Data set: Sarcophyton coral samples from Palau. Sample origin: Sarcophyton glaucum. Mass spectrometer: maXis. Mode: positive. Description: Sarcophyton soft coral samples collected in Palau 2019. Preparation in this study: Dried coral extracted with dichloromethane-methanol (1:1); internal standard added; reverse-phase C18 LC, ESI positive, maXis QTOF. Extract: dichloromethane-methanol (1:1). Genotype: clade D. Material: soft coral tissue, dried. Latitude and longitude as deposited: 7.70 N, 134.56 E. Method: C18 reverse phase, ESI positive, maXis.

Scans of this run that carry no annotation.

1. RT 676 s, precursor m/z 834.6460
over 25%	834.649
5 to 25%	832.610 831.647
up to 5%	832.708 832.115 831.130 830.622 820.648 797.607 766.572 563.474 553.273 552.276 503.406 496.322 437.224 432.352 429.321 356.186 339.182 226.938 210.175 191.989 158.945

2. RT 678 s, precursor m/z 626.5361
over 25%	626.540 623.030
5 to 25%	624.523 624.032 541.010 311.210 239.220 99.017 84.999
up to 5%	624.309 624.237 563.439 560.513 559.020 477.978 371.300 370.284 368.272 354.330 332.946 244.158 237.095 223.051 209.172 195.156 195.050 158.941 158.103 157.073 145.080 139.089 123.056 109.072 100.020 88.046

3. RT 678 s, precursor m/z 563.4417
over 25%	563.441 560.519 264.256
5 to 25%	561.517 561.359 307.192 282.263
up to 5%	310.305 309.210 308.191 285.208 284.281 265.258 252.256 171.097 135.099 123.018 121.077 105.042 95.058 95.023

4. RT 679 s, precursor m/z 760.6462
over 25%	760.646
5 to 25%	758.611 757.618 383.359 196.077 147.094
up to 5%	758.542 741.534 719.591 693.582 689.567 504.401 477.369 409.374 395.252 384.360 377.295 371.255 349.270 347.247 331.186 255.197 229.182 197.082 189.147 184.055 182.056 164.131 161.109 150.115 149.109 135.093 121.074 97.074 95.058 83.057

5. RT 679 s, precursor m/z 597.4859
over 25%	597.486
5 to 25%	595.468
up to 5%	595.316 595.262 594.535 594.468 565.460 507.241 356.377 351.176 236.115 231.083 223.083 185.114

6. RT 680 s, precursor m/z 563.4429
over 25%	563.442
5 to 25%	561.517 560.521 307.194 264.254
up to 5%	561.455 561.377 561.288 560.391 559.521 503.302 310.304 310.211 309.209 285.210 282.268 275.151 237.092 221.099 181.064 161.108 151.090 149.073 147.097 109.038 107.059 95.021 81.042

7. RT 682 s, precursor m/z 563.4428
over 25%	563.443 560.519
5 to 25%	561.522 561.392 561.357 561.311 559.526 310.300 309.205 285.205 282.268 264.258 237.098 221.098 158.940
up to 5%	560.415 560.374 560.127 307.194 277.128 107.058 95.058

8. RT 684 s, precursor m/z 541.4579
over 25%	541.457
5 to 25%	539.317 538.594 284.280 283.271 264.257 256.252 181.066
up to 5%	539.441 538.262 520.506 499.269 412.374 369.187 311.280 309.123 300.321 299.299 265.260 211.079

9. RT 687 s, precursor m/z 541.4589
over 25%	541.458
up to 5%	539.348 539.285 407.238 367.165 300.312 282.269 256.249 254.272 235.117 124.021 123.021

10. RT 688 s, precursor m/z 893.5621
over 25%	893.564 540.243 539.240
5 to 25%	616.259 615.259
up to 5%	614.251 583.227

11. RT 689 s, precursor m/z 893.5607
over 25%	893.561 540.242 539.240
5 to 25%	616.258 615.258 541.250

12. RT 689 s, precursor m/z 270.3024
over 25%	270.302 186.204
5 to 25%	226.239
up to 5%	268.251 254.241 227.243 187.206 184.190 158.168 117.045 102.099 83.058

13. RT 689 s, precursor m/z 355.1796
over 25%	355.179
5 to 25%	353.175 285.170
up to 5%	313.166 236.197

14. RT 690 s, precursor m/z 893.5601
over 25%	893.559 615.258 540.243 539.240
5 to 25%	616.259 541.247

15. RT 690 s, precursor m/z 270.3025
over 25%	270.303 186.203
5 to 25%	226.238
up to 5%	268.256 187.206 184.186 172.114 161.110 148.067 100.088 97.073 69.039

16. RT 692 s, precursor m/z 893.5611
over 25%	540.243 539.240
5 to 25%	893.558 616.260 615.257 541.248

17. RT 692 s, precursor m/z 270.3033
over 25%	270.302 186.204
5 to 25%	226.238 187.206
up to 5%	268.259 227.235 184.184 174.084 102.100 69.039

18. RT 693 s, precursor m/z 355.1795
over 25%	355.179
5 to 25%	353.167 295.095 221.100 209.063 154.075

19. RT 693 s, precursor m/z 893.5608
over 25%	893.562 615.259 540.243 539.241
5 to 25%	616.255 541.249
up to 5%	583.233

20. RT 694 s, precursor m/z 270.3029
over 25%	270.303 186.202
5 to 25%	226.236
up to 5%	231.110 227.240 187.211 184.186 102.102 100.087 97.037 69.039

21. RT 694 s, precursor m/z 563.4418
over 25%	563.441
5 to 25%	561.519 561.390 560.513 307.191 304.253
up to 5%	561.372 561.282 560.451 560.394 503.361 328.354 310.297 309.120 308.193 305.254 282.270 279.148 249.096 239.116 211.134 187.130 159.097 158.946 157.082 149.074 145.079 133.077 123.018 93.040 81.042

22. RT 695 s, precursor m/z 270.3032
over 25%	270.302 186.203
5 to 25%	226.236
up to 5%	268.251 254.232 228.246 204.044 184.189 184.063 102.100 95.058

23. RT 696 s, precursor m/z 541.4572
over 25%	541.455
5 to 25%	539.279 538.600 499.275 295.150 283.268 282.266 264.256 256.249 223.082 123.017
up to 5%	300.318 181.066 163.131 109.075

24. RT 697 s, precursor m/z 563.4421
over 25%	563.442 560.521
5 to 25%	561.523 561.393 560.389 264.255
up to 5%	561.312 561.110 325.208 307.198 282.268 277.124 265.132 251.072 237.098 227.164 215.109 185.112 158.941 149.075 147.059 121.080

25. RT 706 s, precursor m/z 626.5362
over 25%	626.538 623.033
5 to 25%	624.516 624.035 540.998 355.064 311.209 267.107 237.094 209.173 99.017
up to 5%	624.555 624.431 624.375 607.617 606.639 559.124 559.010 477.989 357.349 353.157 312.220 293.124 281.122 253.125 191.167 175.019 167.044 137.036 84.998

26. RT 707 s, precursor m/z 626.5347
over 25%	626.537 623.032
5 to 25%	624.511 624.031 623.516 356.346 311.209 301.319 99.016 84.999
up to 5%	623.371 623.342 606.614 541.021 540.016 478.984 365.185 312.219 295.106 144.080

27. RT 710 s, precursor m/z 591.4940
over 25%	591.493 588.553 335.246
5 to 25%	589.560 589.430 589.390 123.020
up to 5%	589.332 365.160 356.370 336.243 209.063 181.063

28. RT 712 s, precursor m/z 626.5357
over 25%	626.534 623.032
5 to 25%	624.521 624.029 541.005 370.291 311.211 259.115 99.017 84.999
up to 5%	624.649 624.601 622.042 606.613 461.297 357.355 357.195 356.345 331.940 312.211 311.141 277.166 255.148 239.215 237.092 223.076 223.045 195.082 191.158 179.051 90.949 89.032

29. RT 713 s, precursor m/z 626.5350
over 25%	626.535 623.032
5 to 25%	624.515 624.036 623.516 623.379 606.613 393.966 311.214 123.017 99.017 85.000
up to 5%	559.020 542.006 358.351 356.345 327.180 297.200 291.145 283.176 275.246 267.101 265.086 257.232 241.129 226.937 223.053 219.087 191.161 177.141 158.099 157.023 121.078 109.073

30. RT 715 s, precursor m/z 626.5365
over 25%	626.537 623.029
5 to 25%	624.618 624.520 624.042 541.008 311.216 237.093 100.022 99.017 85.000
up to 5%	624.577 624.388 623.517 623.393 623.266 622.027 606.613 478.996 477.994 355.070 345.124 344.342 340.341 339.246 312.219 297.191 295.138 245.103 243.077 226.934 223.036 181.063 158.939 153.030 144.077

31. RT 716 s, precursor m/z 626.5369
over 25%	626.536 623.032
5 to 25%	624.496 624.031 541.014 355.182 311.210 99.016 85.000
up to 5%	624.648 624.307 623.415 623.370 607.617 606.627 540.002 476.989 465.280 439.247 370.289 355.060 349.199 340.350 311.286 293.125 253.088 251.114 239.222 219.083 191.162 121.076 100.019

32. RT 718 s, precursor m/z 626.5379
over 25%	626.536 623.029
5 to 25%	624.519 624.029 559.019 356.346 311.215 209.179 99.017 85.000
up to 5%	624.330 623.559 623.379 560.130 541.011 540.013 416.974 371.303 370.278 331.944 325.156 324.306 319.103 312.223 257.236 239.228 223.044 219.086 207.016 191.160 179.083 144.081 109.072 109.039 86.004 81.042

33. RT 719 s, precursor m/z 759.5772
over 25%	759.578
5 to 25%	757.587 648.453 647.444 409.377 383.361 161.111
up to 5%	757.469 757.434 756.606 739.602 535.327 476.724 425.200 393.302 384.378 376.256 375.245 357.270 347.249 331.181 311.265 279.157 229.180 222.091 215.163 184.053 159.095 149.108 147.095 135.095 129.978 121.079 98.077 97.072 83.057

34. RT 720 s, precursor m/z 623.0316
over 25%	623.032 558.013 540.003 477.986
5 to 25%	621.527 541.003 478.981 475.988 457.986 455.981 415.967 413.971 395.960 393.962 353.948 333.940 331.942 329.948 311.937 300.312 291.926 289.934 269.981 269.926 219.083 99.018 84.998
up to 5%	620.549 620.466 560.026 479.988 349.953 310.987 290.913

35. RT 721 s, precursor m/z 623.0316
over 25%	623.031 558.016 540.005 477.989 393.962
5 to 25%	620.403 541.006 478.992 475.990 455.986 415.969 413.968 356.339 351.953 331.946 311.217 125.968 99.018
up to 5%	457.971 354.933

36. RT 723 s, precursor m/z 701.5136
over 25%	701.513 293.125
5 to 25%	699.527 294.128
up to 5%	359.288

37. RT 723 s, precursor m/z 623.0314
over 25%	623.032 558.019 540.005 477.984
5 to 25%	541.004 478.982 475.988 457.973 455.980 415.970 413.970 393.963 351.957 331.943 99.017
up to 5%	620.416 619.533 606.621 371.954 311.210 292.910 290.914 289.932 269.923

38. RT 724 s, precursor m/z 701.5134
over 25%	701.512 293.125
5 to 25%	294.128
up to 5%	699.530 317.165 295.128

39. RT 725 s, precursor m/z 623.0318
over 25%	623.031 558.014 540.005 477.986
5 to 25%	621.410 541.005 475.991 455.983 415.971 413.971 393.962 353.949 351.951 331.949 289.934 99.015
up to 5%	620.706 559.020 478.978 457.984 394.961 352.937 290.913 287.937 269.927 247.919 226.935 85.000

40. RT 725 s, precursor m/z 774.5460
over 25%	774.548 772.577 771.618 732.502 731.501 633.520 163.988
5 to 25%	703.551 652.538 635.535 634.523 611.540 463.219 427.247 414.266 388.247 383.360 307.289 184.053 167.960 145.975 120.942 104.081 97.073
up to 5%	733.505 464.226 405.253 375.279 371.249 365.259 347.242 323.134 269.214 147.098 133.078 132.080
